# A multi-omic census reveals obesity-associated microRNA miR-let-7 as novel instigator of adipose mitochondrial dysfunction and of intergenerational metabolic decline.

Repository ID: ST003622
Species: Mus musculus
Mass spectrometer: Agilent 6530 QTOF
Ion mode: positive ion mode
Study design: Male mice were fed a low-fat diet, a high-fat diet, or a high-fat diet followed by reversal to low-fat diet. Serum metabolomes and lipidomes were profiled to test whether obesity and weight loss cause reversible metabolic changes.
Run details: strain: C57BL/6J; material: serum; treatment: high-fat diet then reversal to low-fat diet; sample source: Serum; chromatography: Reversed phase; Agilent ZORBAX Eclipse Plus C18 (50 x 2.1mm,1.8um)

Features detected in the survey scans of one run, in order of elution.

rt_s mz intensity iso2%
338 483.215 1.5e3 -
338 234.112 6.7e2 -
339 226.180 4.1e3 -
339 527.240 9.8e2 -
339 289.182 8.9e2 -
339 353.136 8.5e2 -
339 235.096 2.3e3 -
339 522.290 1.8e3 -
339 316.189 8.3e2 -
339 272.161 8.2e2 -
340 566.319 8.6e2 -
340 109.100 8.0e2 -
340 169.121 1.7e3 -
340 182.981 1.5e3 -
340 367.174 1.2e3 -
340 294.138 1.0e3 -
340 277.141 7.7e2 -
340 191.104 2.2e3 -
340 151.112 7.9e2 -
341 249.110 2.1e3 -
341 227.127 1.7e3 -
341 130.051 8.7e2 -
341 149.022 1.2e3 -
342 121.172 9.8e2 -
342 406.202 4.1e3 -
342 125.986 1.5e3 -
342 338.171 7.7e2 -
342 158.001 7.6e2 -
343 158.964 7.2e2 -
343 106.084 7.3e2 -
344 230.246 2.2e3 -
344 147.079 1.0e3 -
344 81.521 6.8e2 -
344 290.268 3.0e3 -
344 288.180 2.9e3 -
344 141.958 2.8e3 -
344 534.313 7.3e2 -
346 393.156 1.1e3 -
346 102.128 1.3e3 -
346 943.998 1.0e3 -
346 328.320 8.1e2 -
346 136.049 7.3e2 -
346 432.220 1.2e3 -
346 437.182 1.0e3 -
346 342.166 6.7e2 -
347 476.247 8.2e2 -
347 185.118 7.4e2 -
348 320.186 2.9e3 -
348 274.276 6.9e2 -
349 200.237 2.4e3 -
349 288.286 8.8e2 -
349 345.273 8.4e2 -
350 235.126 6.9e2 -
350 213.150 6.8e2 -
350 223.169 9.1e2 -
351 223.985 7.6e2 -
351 377.238 6.7e2 -
351 227.130 9.2e2 -
351 272.259 2.5e3 -
351 276.159 1.7e3 -
351 425.209 6.7e2 -
352 214.253 1.7e3 -
352 249.109 1.2e3 -
353 366.168 1.7e3 -
353 242.284 7.7e2 -
353 158.961 7.5e2 -
353 230.249 2.8e3 -
353 320.189 1.3e3 -
353 410.194 7.0e2 -
354 419.319 1.6e3 -
355 89.507 1.4e3 -
355 227.126 8.1e2 -
355 140.068 2.1e3 -
355 298.273 1.4e3 -
355 288.187 1.1e3 -
356 451.198 1.1e3 -
356 684.163 8.4e2 -
356 182.984 2.1e3 -
357 136.050 1.1e3 -
357 223.169 7.1e2 -
358 337.162 1.2e3 -
358 420.310 9.2e2 -
358 537.184 8.6e2 -
358 274.144 3.7e3 -
358 130.159 9.0e2 -
359 575.138 1.2e3 -
359 515.205 1.2e3 -
359 546.352 9.8e2 -
359 288.180 9.8e2 -
359 213.144 1.2e3 -
359 299.185 7.0e2 -
360 339.178 1.4e3 -
360 317.195 1.4e3 -
360 106.085 8.1e2 -
360 492.280 1.9e3 -
360 525.371 1.1e3 -
360 145.984 8.3e2 -
360 302.139 1.6e3 -
361 583.256 1.4e3 -
361 420.256 9.6e2 -
361 149.023 9.2e2 -
361 104.108 8.6e2 -
361 223.096 8.0e2 -
361 368.203 9.6e2 -
362 365.158 3.7e3 -
362 368.207 1.1e3 -
362 258.281 9.8e2 -
362 576.260 6.8e2 -
362 263.128 3.5e3 -
362 581.212 1.4e3 -
362 337.106 9.3e2 -
362 318.300 8.1e2 -
362 315.181 7.5e2 -
363 228.195 2.9e3 -
363 250.178 2.8e3 -
363 619.165 1.8e3 -
363 322.138 7.2e2 -
363 272.151 2.4e3 -
363 277.107 3.6e3 -
363 524.370 2.6e3 -
364 233.118 9.1e2 -
364 274.145 1.8e3 -
364 302.138 1.6e3 -
364 663.196 1.4e3 -
364 182.982 1.4e3 -
364 620.286 1.1e3 -
365 625.241 1.6e3 -
365 943.997 9.6e2 -
365 400.222 1.0e3 -
365 263.132 2.3e3 -
366 691.249 3.8e3 15
366 664.308 9.6e2 -
366 707.219 9.1e2 -
367 270.316 2.8e3 -
367 669.266 9.5e2 -
367 300.290 2.2e3 -
367 342.372 1.8e3 -
367 243.100 1.1e3 -
367 223.170 9.0e2 -
367 155.106 3.3e3 -
367 109.101 1.4e3 -
367 735.271 1.3e3 -
367 457.274 9.0e2 -
367 130.160 6.7e2 -
368 525.375 9.5e2 -
368 708.330 6.7e2 -
368 426.322 7.9e2 -
368 195.173 3.0e3 -
368 101.074 1.9e3 -
368 177.162 1.4e3 -
368 373.271 1.1e3 -
368 259.129 8.6e2 -
368 546.345 6.7e2 -
369 341.360 1.2e3 -
369 366.242 1.0e3 -
370 288.181 8.2e2 -
370 546.355 7.6e2 -
370 158.961 7.8e2 -
370 247.132 1.7e3 -
370 219.140 1.4e3 -
371 342.373 2.7e3 -
371 442.300 1.1e3 -
371 182.979 1.2e3 -
371 223.993 8.3e2 -
371 100.156 7.8e2 -
371 258.279 7.4e2 -
371 332.209 1.2e3 -
371 305.157 9.9e2 -
372 276.160 1.6e3 -
372 272.185 1.7e3 -
372 277.149 9.9e2 -
372 255.160 3.8e3 -
372 121.170 1.0e3 -
372 293.140 9.5e2 -
372 106.086 7.5e2 -
373 136.051 9.0e2 -
373 158.151 7.1e2 -
373 409.225 1.2e3 -
374 442.297 1.0e3 -
374 457.274 8.0e2 -
374 495.204 7.2e2 -
374 442.305 1.1e3 -
374 121.137 1.8e3 -
375 106.083 6.9e2 -
375 261.148 3.2e3 -
376 188.070 1.5e3 -
376 546.351 8.1e2 -
376 182.978 9.7e2 -
376 479.226 2.2e3 -
377 442.304 1.3e3 -
377 178.122 7.8e2 -
377 525.369 8.3e2 -
377 106.087 6.9e2 -
378 118.087 1.2e3 -
378 195.173 1.3e3 -
378 391.211 8.7e2 -
378 409.228 8.2e2 -
378 421.319 7.1e2 -
378 227.128 2.4e3 -
378 121.140 1.8e3 -
